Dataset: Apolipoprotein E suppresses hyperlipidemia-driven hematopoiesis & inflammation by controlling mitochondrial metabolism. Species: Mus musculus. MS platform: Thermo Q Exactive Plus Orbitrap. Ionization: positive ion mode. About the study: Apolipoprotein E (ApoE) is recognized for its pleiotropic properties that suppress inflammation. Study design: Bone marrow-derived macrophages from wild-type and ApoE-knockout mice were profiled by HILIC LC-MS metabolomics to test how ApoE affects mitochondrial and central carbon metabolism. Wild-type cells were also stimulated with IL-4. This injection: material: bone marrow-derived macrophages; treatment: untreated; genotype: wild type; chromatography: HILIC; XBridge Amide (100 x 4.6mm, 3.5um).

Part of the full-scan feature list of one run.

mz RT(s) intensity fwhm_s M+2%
241.1032 507 1.5e5 8 -
182.0918 507 1.4e5 15 -
279.0624 507 1.3e5 10 -
288.0869 507 1.0e5 8 -
139.0178 507 9.9e4 13 -
350.1104 507 8.7e4 15 -
217.1179 507 7.5e4 8 -
159.1127 508 1.3e6 15 -
205.1213 508 1.0e6 8 -
162.0500 508 8.6e5 13 -
123.0439 508 8.2e5 17 -
282.1193 508 5.8e5 10 -
223.1074 508 4.0e5 13 -
147.0439 508 3.0e5 17 -
85.0277 508 2.8e5 12 -
119.0490 508 2.7e5 17 -
168.0628 508 1.7e5 7 -
183.0778 508 1.7e5 13 -
280.1902 508 1.4e5 8 -
199.1802 508 1.4e5 50 -
129.1021 508 1.3e5 47 -
219.0264 508 1.3e5 12 -
120.1017 508 1.3e5 10 -
352.1241 508 1.2e5 13 -
245.1491 508 1.2e5 8 -
102.0909 508 1.2e5 8 -
188.1281 508 1.1e5 20 -
280.0489 508 1.1e5 8 -
119.0926 508 1.0e5 30 -
409.1827 508 8.9e4 13 -
244.7865 508 7.8e4 20 -
80.0494 508 6.2e4 12 -
158.1651 510 7.3e5 15 -
106.0861 510 3.9e5 8 -
67.0417 510 2.2e5 67 -
61.0286 510 1.6e5 52 -
182.0706 510 1.4e5 17 -
481.2106 510 1.0e5 7 -
315.9509 510 9.5e4 12 -
84.0573 510 9.2e4 50 -
242.0187 512 4.3e5 15 -
168.0436 512 3.1e5 12 -
211.2729 512 2.3e5 15 -
248.1491 512 1.5e5 7 -
687.2121 512 1.4e5 15 -
295.0360 512 1.1e5 12 -
261.0479 512 1.0e5 7 -
210.0429 513 2.5e5 13 -
180.0222 513 2.0e5 7 -
169.9858 513 1.0e5 7 -
156.0419 515 1.1e6 7 -
257.9926 515 1.1e6 8 -
183.0052 515 1.0e6 7 -
281.0894 515 8.2e5 10 -
237.9786 515 6.4e5 25 -
324.0815 515 6.4e5 5 -
202.9690 515 5.7e5 12 -
276.0006 515 5.3e5 8 -
243.1006 515 4.8e5 12 -
150.9767 515 4.0e5 12 -
176.0108 515 3.4e5 5 -
402.0973 515 3.1e5 31 -
304.0608 515 2.5e5 20 -
210.0523 515 2.2e5 17 -
331.0603 515 2.0e5 17 -
251.9564 515 2.0e5 7 -
196.8960 515 1.6e5 10 -
164.1280 515 1.5e5 8 -
268.8310 515 1.2e5 10 -
276.1437 515 1.1e5 13 -
180.9870 515 1.1e5 7 -
262.7579 515 1.1e5 10 -
267.9303 517 5.4e5 7 -
342.0530 517 4.5e5 7 -
356.9679 517 4.5e5 10 -
194.8986 517 4.2e5 13 -
300.9457 517 3.7e5 10 -
373.9773 517 3.1e5 7 -
269.9277 517 3.1e5 7 -
118.1225 517 2.6e5 12 -
318.0078 517 2.5e5 7 -
196.9521 517 2.4e5 28 -
84.9112 517 2.3e5 18 -
398.9224 517 1.5e5 7 -
270.8285 517 1.3e5 10 -
276.9017 517 1.2e5 7 -
296.9271 517 1.2e5 20 -
292.8753 518 9.4e5 15 -
294.1543 518 9.3e5 23 -
152.9349 518 9.2e5 17 -
389.9512 518 7.9e5 7 -
293.9726 518 4.6e5 10 -
278.9512 518 3.5e5 18 -
349.7982 518 2.9e5 16 -
487.9286 518 2.5e5 7 -
351.7953 518 2.3e5 16 -
391.9493 518 2.0e5 7 -
392.8496 518 1.6e5 15 -
190.8229 518 1.5e5 12 -
136.9338 520 1.2e6 12 -
294.8726 520 5.1e5 16 -
156.0784 520 4.9e5 8 -
126.0168 520 4.6e5 12 -
136.9323 520 4.4e5 18 -
79.9869 520 3.5e5 8 -
112.8914 520 3.0e5 16 -
384.7790 520 2.4e5 12 -
94.9295 520 2.1e5 20 -
136.8870 520 1.9e5 10 -
488.8293 520 1.6e5 12 -
286.1047 520 1.6e5 13 -
449.7722 520 1.4e5 12 -
455.8457 520 1.2e5 8 -
205.9994 520 9.8e4 13 -
318.9560 520 8.8e4 8 -
86.9086 520 8.3e4 7 -
264.9275 521 8.8e5 13 -
284.8049 521 8.1e5 15 -
186.8280 521 6.4e5 15 -
286.8023 521 5.7e5 15 -
602.7799 521 5.0e5 10 -
362.9039 521 4.3e5 12 -
604.7778 521 4.2e5 10 -
164.9349 521 4.2e5 15 -
139.9145 521 3.8e5 16 -
79.9927 521 3.6e5 18 -
390.8520 521 3.3e5 15 -
121.0162 521 3.2e5 15 -
176.8751 521 2.8e5 18 -
112.8997 521 2.7e5 16 -
634.7883 521 2.4e5 12 -
606.7746 521 1.9e5 7 -
250.9116 521 1.4e5 10 -
332.1099 521 1.2e5 16 -
196.9611 523 1.1e6 15 -
312.8445 523 8.5e5 13 -
506.8006 523 7.5e5 10 -
122.9244 523 5.6e5 12 -
724.7997 523 5.2e5 10 -
479.8900 523 4.0e5 15 -
136.8849 523 3.9e5 12 -
318.8781 523 3.7e5 13 -
220.9013 523 3.2e5 13 -
136.9213 523 3.2e5 10 -
77.9263 523 2.7e5 13 -
822.7760 523 2.4e5 7 -
136.9298 523 2.4e5 13 -
499.8601 523 2.3e5 10 -
80.9867 523 2.3e5 18 -
382.7817 523 2.3e5 10 -
700.7542 523 2.2e5 8 -
198.9594 523 2.1e5 13 -
630.8196 523 1.8e5 8 -
447.7750 523 1.7e5 10 -
238.9131 525 1.5e6 12 -
691.8163 525 1.3e6 10 -
336.8894 525 1.3e6 12 -
140.9362 525 1.3e6 15 -
414.8964 525 1.3e6 13 33
504.8033 525 1.1e6 10 -
628.8215 525 9.5e5 10 -
471.8198 525 8.6e5 13 -
693.8147 525 7.2e5 10 -
569.7962 525 6.6e5 12 -
473.8170 525 6.0e5 12 -
201.9257 525 4.8e5 15 -
303.9055 525 4.8e5 13 -
512.8739 525 4.7e5 13 -
214.8677 525 4.6e5 13 -
571.7936 525 4.4e5 12 -
669.7703 525 4.4e5 12 -
789.7922 525 4.4e5 7 -
434.8661 525 4.3e5 12 -
188.8252 525 4.3e5 16 -
726.7977 525 4.0e5 8 -
758.8080 525 3.6e5 8 -
610.8493 525 3.5e5 12 -
667.7734 525 3.4e5 10 -
532.8439 525 3.3e5 8 -
282.9797 525 3.1e5 18 -
245.1146 525 3.1e5 20 -
410.8214 525 3.1e5 12 -
791.7909 525 3.1e5 8 -
577.8668 525 2.6e5 12 -
636.7865 525 2.6e5 12 -
138.9325 525 2.5e5 15 -
854.7835 525 2.5e5 10 -
164.9766 525 2.4e5 12 -
112.8988 525 2.4e5 16 -
514.8714 525 2.4e5 8 -
329.9208 525 2.4e5 13 -
288.7998 525 2.2e5 15 -
266.9254 525 2.2e5 12 -
475.8142 525 2.2e5 12 -
767.7444 525 2.1e5 8 -
289.9588 525 2.1e5 13 -
376.9284 525 2.1e5 20 -
383.9109 525 2.0e5 16 -
98.0001 525 2.0e5 18 -
573.7913 525 1.9e5 7 -
167.9283 525 1.8e5 12 -
359.9221 525 1.7e5 12 -
765.7477 525 1.7e5 10 -
114.8888 525 1.6e5 12 -
481.8877 525 1.6e5 13 -
675.8405 525 1.5e5 12 -
490.8825 525 1.5e5 12 -
79.9652 525 1.5e5 18 -
201.8351 525 1.3e5 8 -
280.9493 525 1.2e5 20 -
642.8584 525 1.0e5 13 -
560.8571 526 1.5e6 12 -
136.9455 526 1.3e6 15 -
136.9444 526 1.2e6 13 -
165.9301 526 1.0e6 16 -
375.8399 526 1.0e6 15 -
658.8338 526 9.1e5 10 -
234.9292 526 6.7e5 13 -
294.9290 526 6.6e5 21 -
438.8361 526 6.6e5 16 -
562.8549 526 6.5e5 12 -
756.8095 526 6.2e5 10 -
625.8499 526 5.8e5 10 -
660.8317 526 4.7e5 10 -
79.9921 526 4.3e5 12 -
208.0134 526 4.2e5 16 -
392.9053 526 4.2e5 18 -
536.8130 526 4.2e5 13 -
234.9268 526 3.9e5 12 -
136.9486 526 3.7e5 13 -
279.8611 526 3.6e5 15 -
538.8104 526 3.4e5 13 -
723.8263 526 3.2e5 10 -
401.8825 526 3.0e5 12 -
821.8041 526 3.0e5 7 -
201.9213 526 2.7e5 16 -
732.7639 526 2.5e5 12 -
377.8375 526 2.3e5 13 -
165.9666 526 2.2e5 13 -
126.0294 526 2.0e5 12 -
725.8250 526 1.9e5 12 -
194.9455 526 1.8e5 16 -
508.7986 526 1.7e5 10 -
564.8524 526 1.7e5 7 -
734.7622 526 1.7e5 10 -
80.0139 526 1.4e5 18 -
394.9037 526 1.2e5 12 -
401.9148 528 1.1e6 7 -
305.9363 528 6.1e5 7 -
136.9471 528 6.1e5 16 -
223.9720 528 5.9e5 10 -
202.9325 528 5.2e5 13 -
440.8333 528 4.6e5 15 -
205.9278 528 4.4e5 15 -
279.8938 528 4.4e5 7 -
136.9943 528 3.6e5 15 -
368.8980 528 3.0e5 10 -
627.8480 528 2.8e5 8 -
601.8056 528 2.4e5 13 -
544.8834 528 2.4e5 13 -
603.8036 528 1.5e5 12 -
368.9313 530 1.4e6 7 -
527.8742 530 1.4e6 10 -
489.9184 530 1.3e6 8 -
191.9821 530 1.0e6 13 -
328.9451 530 7.5e5 12 -
529.8715 530 5.2e5 8 -
126.0281 530 5.2e5 10 -
466.9081 530 5.1e5 7 -
453.9590 530 5.1e5 8 -
491.9150 530 4.9e5 8 -
614.9315 530 4.7e5 7 -
652.8878 530 4.2e5 7 -
531.9019 530 4.1e5 7 -
79.9877 530 2.1e5 10 -
376.0506 531 1.3e6 7 -
539.0215 531 9.0e5 5 -
381.9130 531 7.3e5 20 -
108.0113 531 7.0e5 10 -
576.9763 531 5.9e5 7 -
416.0027 531 5.8e5 7 -
279.1102 531 4.1e5 18 -
163.9707 531 4.1e5 5 -
288.9921 531 3.9e5 8 -
393.0770 531 3.0e5 7 -
246.0219 531 2.0e5 7 -
185.0588 531 2.0e5 10 -
167.9716 531 1.7e5 15 -
187.9572 533 1.5e6 5 -
127.0212 533 1.4e6 13 -
146.1650 533 1.2e6 8 -
126.0267 533 1.1e6 12 -
287.9644 533 9.3e5 5 -
352.9576 533 7.9e5 5 -
127.0189 533 6.3e5 12 -
259.8921 533 6.2e5 5 -
375.0976 533 6.0e5 7 -
350.9269 533 5.9e5 8 -
285.9343 533 4.9e5 8 -
70.0652 533 3.6e5 11 -
241.1544 533 3.3e5 7 -
126.0696 533 3.2e5 10 -
331.0605 533 3.0e5 7 -
126.0377 533 2.9e5 8 -
126.0048 533 2.8e5 7 -
261.8894 533 2.6e5 5 -
149.9996 535 1.6e6 7 -
122.9643 535 1.3e6 7 -
98.9187 535 1.1e6 5 -
150.9766 535 7.2e5 5 -
222.0048 535 7.2e5 7 -
161.9927 535 6.0e5 7 -
180.9872 535 4.5e5 5 -
130.0498 535 3.0e5 10 -
502.0254 536 1.4e6 5 -
262.9253 536 1.1e6 7 -
344.9845 536 5.8e5 7 -
324.0401 536 4.6e5 7 -
329.0068 536 2.0e5 10 -
123.9714 538 9.5e5 16 -
694.9854 538 8.4e5 7 -
220.9095 538 8.3e5 8 -
162.0500 538 7.5e5 11 -
302.9124 538 6.5e5 10 -
176.0658 538 6.0e5 10 -
176.0293 538 5.9e5 7 -
105.0367 538 5.1e5 20 -
466.9184 538 4.2e5 13 -
304.9092 538 4.1e5 13 -
123.0552 538 4.0e5 8 -
426.9869 538 3.9e5 10 -
120.9871 538 3.1e5 15 -
508.9902 538 2.7e5 8 -
163.0009 538 2.6e5 11 -
548.9206 538 2.5e5 10 -
406.0433 538 2.4e5 8 -
217.0056 540 1.5e6 15 -
381.0117 540 1.3e6 13 -
205.0682 540 1.0e6 8 -
225.0344 540 1.0e6 21 -
203.9773 540 9.3e5 11 -
738.9679 540 9.2e5 23 -
172.9798 540 7.9e5 13 -
655.9707 540 6.1e5 24 -
384.9154 540 5.9e5 8 -
463.0148 540 5.7e5 16 -
222.9066 540 5.1e5 10 -
205.9744 540 3.8e5 15 -
132.9871 540 3.5e5 7 -
340.0721 540 3.2e5 8 -
104.9836 540 3.2e5 20 -
326.0559 540 3.0e5 7 -
656.9654 541 1.2e6 21 -
67.2484 541 8.8e5 8 -
206.0398 541 5.8e5 26 -
186.9652 541 5.7e5 18 -
145.9581 541 1.4e5 8 -
418.9886 543 8.0e5 28 -
64.0332 543 6.5e5 15 -
268.9481 543 4.8e5 10 -
545.0181 543 4.7e5 16 -
104.9796 543 4.6e5 13 -
90.9766 543 4.2e5 73 -
229.1408 543 4.2e5 143 -
374.9627 543 2.3e5 10 -
491.9662 544 8.9e5 15 -
351.0300 544 6.4e5 21 -
626.9868 544 6.1e5 39 -
186.9786 544 5.2e5 16 -
831.9937 544 5.2e5 42 -
500.9915 544 5.1e5 41 -
266.9548 544 5.0e5 7 -
582.9942 544 4.7e5 23 -
271.0653 544 4.5e5 11 -
474.0063 544 3.2e5 16 -
627.0195 544 3.2e5 18 -
493.9639 544 3.2e5 20 -
351.0192 546 1.0e6 143 -
203.0527 546 7.9e5 15 -
186.9801 546 6.5e5 29 -
104.9860 546 6.0e5 15 -
433.0434 546 4.2e5 16 -
187.0150 546 3.4e5 11 -
128.7504 546 3.0e5 139 -
104.4929 546 2.2e5 11 -
285.0556 548 1.0e6 20 -
105.0384 548 8.3e5 13 -
820.9706 548 6.3e5 21 -
146.0249 548 5.0e5 15 -
664.9967 548 3.3e5 15 -
556.9941 548 3.0e5 13 -
146.1651 548 2.9e5 10 -
66.4441 548 2.5e5 137 -
258.0693 548 1.9e5 15 -
146.0798 548 1.6e5 16 -
128.0681 549 1.1e6 15 -
187.0066 549 1.0e6 28 -
790.9912 549 6.8e5 29 -
515.0384 549 6.6e5 16 -
749.9891 549 6.0e5 21 -
